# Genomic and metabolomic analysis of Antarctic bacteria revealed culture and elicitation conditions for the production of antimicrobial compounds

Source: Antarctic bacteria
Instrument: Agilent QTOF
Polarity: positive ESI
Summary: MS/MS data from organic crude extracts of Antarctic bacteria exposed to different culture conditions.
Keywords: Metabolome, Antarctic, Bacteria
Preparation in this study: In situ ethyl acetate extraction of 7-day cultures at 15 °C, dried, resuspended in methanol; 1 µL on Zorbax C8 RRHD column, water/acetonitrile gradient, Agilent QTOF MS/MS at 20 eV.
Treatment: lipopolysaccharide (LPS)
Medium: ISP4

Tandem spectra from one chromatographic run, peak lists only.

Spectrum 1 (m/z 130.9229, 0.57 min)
51.021  22, 55.934  40, 58.993  94, 60.984  6, 62.927  18, 64.018  25, 64.923  34, 72.933  29, 77.037  100, 87.903  47, 89.036  20, 90.902  8, 115.037  83

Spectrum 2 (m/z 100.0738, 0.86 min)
55.934  100, 56.933  4, 69.937  7, 71.930  12, 72.936  12, 73.004  6

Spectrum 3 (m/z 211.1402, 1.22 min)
53.032  56, 55.927  46, 56.958  52, 65.020  22, 67.045  4, 68.998  25, 70.057  100, 71.981  23, 89.029  5, 101.026  28, 113.023  42, 114.021  32, 140.029  29, 152.033  16

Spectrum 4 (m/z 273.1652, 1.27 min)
51.017  40, 52.941  38, 54.977  32, 55.950  25, 56.958  27, 66.024  48, 77.030  100, 77.999  41, 84.944  31, 96.909  27, 101.026  45, 128.028  40, 153.033  52, 164.029  28

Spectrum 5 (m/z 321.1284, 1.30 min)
58.026  5, 70.067  100, 70.075  37, 124.039  32, 128.044  32, 140.874  65, 141.060  16, 190.046  50, 260.100  37

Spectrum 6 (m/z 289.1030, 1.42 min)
53.033  48, 55.050  100, 65.028  16, 67.046  76, 70.057  24, 75.015  26, 76.925  19, 83.973  15, 91.041  34, 116.043  36, 132.065  20, 141.054  20, 144.059  27, 193.041  38

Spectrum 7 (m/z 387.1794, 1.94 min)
51.017  4, 65.032  8, 69.027  3, 77.031  41, 79.045  39, 80.049  3, 91.043  8, 103.042  15, 105.058  100, 106.061  9, 142.058  3

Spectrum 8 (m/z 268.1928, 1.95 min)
65.031  34, 66.039  32, 77.030  41, 80.040  24, 91.046  32, 92.048  19, 117.044  14, 118.051  37, 119.054  19, 140.030  17, 140.043  17, 166.046  17, 167.056  100, 168.062  31

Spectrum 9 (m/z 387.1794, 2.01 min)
65.031  3, 77.030  50, 78.033  3, 79.046  52, 91.044  9, 93.059  3, 103.043  29, 105.059  100, 106.062  11

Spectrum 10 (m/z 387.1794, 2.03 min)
57.026  2, 65.031  3, 77.030  45, 79.045  43, 80.046  5, 91.043  11, 93.060  3, 103.042  18, 105.058  100, 106.061  9

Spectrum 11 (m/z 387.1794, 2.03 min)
51.017  6, 53.032  2, 55.047  3, 65.031  3, 69.026  5, 77.030  42, 79.046  46, 80.048  5, 88.010  2, 91.044  11, 103.043  20, 104.048  3, 105.059  100, 106.061  8

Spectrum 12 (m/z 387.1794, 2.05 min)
51.015  2, 65.030  3, 77.030  57, 79.045  33, 88.011  2, 91.046  4, 103.042  26, 105.059  100, 106.061  8
